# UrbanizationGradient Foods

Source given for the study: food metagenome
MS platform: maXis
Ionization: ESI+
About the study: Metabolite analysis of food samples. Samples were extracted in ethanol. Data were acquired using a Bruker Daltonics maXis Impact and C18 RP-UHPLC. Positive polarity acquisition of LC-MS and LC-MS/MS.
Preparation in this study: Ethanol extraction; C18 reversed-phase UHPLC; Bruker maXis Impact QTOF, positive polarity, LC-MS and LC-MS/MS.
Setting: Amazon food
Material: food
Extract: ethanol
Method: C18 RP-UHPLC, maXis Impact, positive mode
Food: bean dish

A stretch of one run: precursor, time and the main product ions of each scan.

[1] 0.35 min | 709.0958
88.077 17
365.096 3
602.010 3
622.029 100
623.032 14

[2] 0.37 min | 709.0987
88.075 18
365.106 4
622.031 100
623.026 11

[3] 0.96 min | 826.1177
188.071 22
205.098 13
209.080 7
475.118 3
622.028 100
623.031 15
644.006 7

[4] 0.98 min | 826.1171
188.071 38
189.075 4
205.097 13
209.082 4
475.118 3
622.031 100
623.032 22
624.037 3
644.007 4

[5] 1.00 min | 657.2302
144.080 5
146.059 10
188.072 100
189.075 12
205.097 31
291.086 5
475.119 7
623.028 4

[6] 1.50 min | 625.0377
477.990 5
540.006 11
558.017 4
622.029 100
623.032 21

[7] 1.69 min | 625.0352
477.990 5
540.006 12
558.017 4
622.029 100
623.031 20

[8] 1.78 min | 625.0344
477.989 4
540.007 12
558.017 4
622.029 100
623.032 21

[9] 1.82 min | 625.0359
477.989 5
540.006 12
558.017 4
622.029 100
623.032 20

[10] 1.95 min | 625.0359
477.990 5
540.006 12
558.016 4
622.029 100
623.031 20

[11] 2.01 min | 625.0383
477.990 4
540.007 11
558.017 4
622.029 100
623.032 19

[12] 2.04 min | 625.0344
477.990 4
540.007 12
558.017 4
622.029 100
623.032 19

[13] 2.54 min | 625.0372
477.990 5
540.007 12
558.018 4
622.029 100
623.032 20

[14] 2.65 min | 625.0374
477.990 5
540.006 12
558.018 4
622.029 100
623.031 20

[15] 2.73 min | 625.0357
477.990 5
540.006 12
558.018 4
622.029 100
623.031 20

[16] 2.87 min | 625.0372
477.990 4
540.007 12
558.017 4
622.029 100
623.032 20

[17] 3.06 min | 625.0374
477.991 4
540.006 12
558.018 4
622.029 100
623.031 19

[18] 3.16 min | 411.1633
223.114 4
341.238 4
409.187 7
411.161 100

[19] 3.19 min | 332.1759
70.067 8
99.045 5
112.023 6
112.086 5
129.047 6
158.028 6
158.064 16
203.091 6
217.076 10
245.106 100
246.108 11
273.129 5
284.165 9
286.132 5

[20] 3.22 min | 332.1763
112.088 7
130.033 6
142.087 11
158.027 5
158.064 10
186.059 8
203.085 10
211.107 6
217.074 13
227.084 6
245.109 100
246.112 7
247.110 5
273.126 6

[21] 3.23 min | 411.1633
123.045 3
136.996 2
206.997 2
225.114 2
249.112 2
409.184 20
411.163 100

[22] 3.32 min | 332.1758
98.096 5
112.088 8
130.034 7
158.066 15
168.102 5
186.059 9
186.123 6
203.085 6
217.074 13
227.087 7
245.107 100
246.109 7
247.102 7
273.126 5

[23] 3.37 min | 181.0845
97.969 9
108.003 12
109.011 7
123.081 16
135.014 39
136.023 91
137.024 15
138.016 5
150.003 25
163.033 17
164.042 73
165.043 10
179.064 100

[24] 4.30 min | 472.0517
123.038 4
139.039 21
140.044 4
167.036 8
167.994 100
168.996 7
169.991 11
209.080 9
241.048 4
271.030 8
304.010 10
305.014 7
316.007 6
334.021 21

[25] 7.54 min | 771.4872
121.062 2
123.042 4
137.060 3
179.106 2
184.074 22
185.078 3
193.083 2
195.097 3
197.079 4
209.079 3
211.093 3
309.170 2
769.387 2
771.486 100

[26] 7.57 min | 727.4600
123.043 4
137.059 5
179.070 3
184.073 2
209.078 3
223.095 3
237.114 3
253.104 3
255.121 2
311.149 3
323.143 3
403.202 2
425.214 3
727.461 100

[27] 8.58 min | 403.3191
95.049 7
113.063 9
123.040 13
137.058 19
147.119 6
165.055 9
171.139 14
172.142 6
179.068 13
191.068 6
197.076 13
255.120 10
401.309 8
403.319 100

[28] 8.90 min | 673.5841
123.042 31
137.059 20
181.086 17
197.079 14
209.079 24
211.094 10
237.110 15
255.122 9
326.306 41
329.159 9
341.159 12
348.288 100
349.295 17
369.186 10

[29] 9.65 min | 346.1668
81.071 7
95.087 6
109.102 13
123.118 17
137.133 6
166.987 5
167.995 100
168.997 9
169.991 7
208.026 21
234.042 7
346.166 14

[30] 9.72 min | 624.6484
312.327 83
313.331 18
477.990 5
540.007 11
558.019 4
622.029 100
623.032 18

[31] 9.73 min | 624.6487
312.327 56
313.331 12
393.972 3
475.995 3
477.990 5
540.007 12
558.018 4
622.029 100
623.031 19

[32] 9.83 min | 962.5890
123.044 8
137.059 4
153.093 4
181.086 4
197.077 4
209.080 4
223.096 3
283.119 4
381.190 4
681.348 7
682.356 3
683.363 9
684.367 5
962.589 100

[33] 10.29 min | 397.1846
123.044 6
134.097 13
209.078 8
323.259 6
394.348 100
395.351 49

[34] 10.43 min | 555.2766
123.042 100
123.082 32
137.059 33
179.070 31
181.085 38
193.084 44
223.097 29
237.110 62
251.125 28
279.117 27
295.117 39
295.151 33
309.132 29
311.145 33

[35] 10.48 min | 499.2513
123.043 100
137.058 37
179.068 28
181.084 63
183.063 29
193.085 29
195.100 35
197.079 44
209.080 40
223.096 31
237.110 77
251.128 39
255.119 31
295.152 30

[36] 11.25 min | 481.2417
97.065 17
109.101 14
123.043 37
123.081 15
181.086 22
193.087 22
209.080 21
224.121 21
225.126 23
237.109 30
293.137 16
295.154 17
479.280 100
481.235 15

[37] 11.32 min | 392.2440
123.082 4
149.024 6
167.994 100
168.997 10
169.989 6
223.095 3
333.170 3
335.185 3
392.245 19

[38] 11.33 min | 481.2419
109.102 18
123.043 57
123.081 28
124.089 23
137.099 17
181.087 21
193.082 17
209.079 23
224.120 32
225.126 24
235.130 25
237.110 26
295.151 20
479.282 100

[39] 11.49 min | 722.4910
439.204 16
495.267 84
496.270 27
551.329 100
552.333 41
553.335 7
607.391 93
608.395 39
609.397 8
663.453 69
664.458 35
665.460 7
685.435 40
686.437 8

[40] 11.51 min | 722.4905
439.204 16
495.267 88
496.270 29
551.329 100
552.333 36
553.335 7
607.391 95
608.395 40
609.397 7
663.453 62
664.457 29
665.461 7
685.436 42
686.439 9

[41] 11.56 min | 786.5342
122.098 26
123.042 8
124.088 100
125.061 14
125.089 11
184.074 21
209.079 10
495.267 27
551.330 38
552.330 18
607.391 41
608.394 18
663.456 34
664.458 16

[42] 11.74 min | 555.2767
123.043 100
123.082 33
137.057 42
137.097 49
169.087 36
181.086 51
195.101 50
209.079 35
237.111 43
255.121 42
295.116 38
295.151 43
311.146 38
553.295 34

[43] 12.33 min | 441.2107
121.065 23
123.043 100
179.069 30
181.084 31
193.084 22
195.099 31
197.080 39
209.080 48
235.133 23
237.111 34
251.128 21
255.122 29
295.153 25
439.234 30

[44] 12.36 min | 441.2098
123.043 100
137.060 25
179.070 24
181.084 37
193.084 32
195.101 31
197.080 29
209.080 55
223.094 31
235.131 26
237.111 64
251.127 24
255.123 27
439.229 29

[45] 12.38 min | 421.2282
123.042 29
146.985 26
179.069 34
193.085 24
209.081 23
223.093 24
237.112 33
251.124 23
321.144 43
419.206 18
419.242 18
419.275 40
419.315 46
421.229 100

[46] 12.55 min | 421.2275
123.043 60
146.984 35
165.054 25
179.069 34
181.085 28
191.069 24
221.055 25
237.110 40
321.147 40
363.178 30
419.235 32
419.275 40
419.314 48
421.229 100

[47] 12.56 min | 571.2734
123.043 100
181.083 37
195.100 38
197.079 57
209.079 37
223.094 34
237.111 46
255.124 45
267.118 47
283.116 34
295.152 49
311.148 47
325.164 35
329.159 80

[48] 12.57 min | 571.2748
123.043 100
137.059 50
181.083 38
195.100 38
197.080 66
223.098 29
237.110 43
253.104 31
267.122 44
271.116 32
295.155 34
311.147 34
313.164 29
329.157 52

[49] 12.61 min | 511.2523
121.064 35
123.043 100
137.059 33
181.084 26
193.085 44
209.080 44
223.095 33
237.112 30
251.125 36
265.106 25
265.143 24
267.122 63
295.149 25
509.264 36

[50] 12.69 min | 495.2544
123.043 100
137.058 34
163.075 35
177.091 35
181.085 47
193.085 58
195.102 39
197.080 45
223.095 33
237.110 57
251.125 52
279.120 31
295.153 34
493.228 55

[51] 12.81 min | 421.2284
123.043 68
137.059 23
146.984 27
179.069 41
193.084 45
237.111 42
251.125 24
277.141 32
293.137 23
321.145 53
419.240 25
419.281 39
419.315 49
421.227 100

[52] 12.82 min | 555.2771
123.042 100
137.059 49
179.070 42
181.084 74
193.085 39
195.102 40
197.079 46
209.079 50
223.093 42
237.110 73
251.127 57
253.106 38
295.153 40
311.147 41

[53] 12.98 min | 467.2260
123.043 100
163.073 38
179.070 51
181.084 63
193.084 61
205.084 34
207.099 29
209.079 51
223.094 60
235.131 40
237.112 81
267.123 34
277.143 28
465.231 64

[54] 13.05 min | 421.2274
123.042 56
137.056 25
146.982 33
179.069 36
193.085 34
235.131 31
237.112 45
251.126 25
321.144 34
419.203 26
419.242 36
419.280 24
419.314 36
421.228 100

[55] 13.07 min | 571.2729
123.043 100
137.059 32
179.069 31
181.085 49
195.100 48
197.080 52
209.080 45
237.110 49
251.126 28
255.122 35
267.121 39
295.153 35
323.150 28
329.159 42

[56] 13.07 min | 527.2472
123.043 100
137.059 50
179.068 42
181.084 32
193.085 27
195.100 44
197.079 58
209.080 88
253.106 31
265.105 31
267.121 56
283.117 38
295.150 30
525.283 31

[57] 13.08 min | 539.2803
123.042 86
181.084 59
193.084 44
195.100 41
209.079 57
221.117 41
235.133 39
237.109 61
267.120 39
279.120 41
282.281 100
295.152 58
537.261 50
539.286 40

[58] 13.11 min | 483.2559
123.043 100
137.058 50
179.069 45
181.085 59
195.099 50
197.080 39
209.079 71
223.094 59
235.128 33
237.110 71
251.126 34
267.120 35
481.275 38
483.258 36
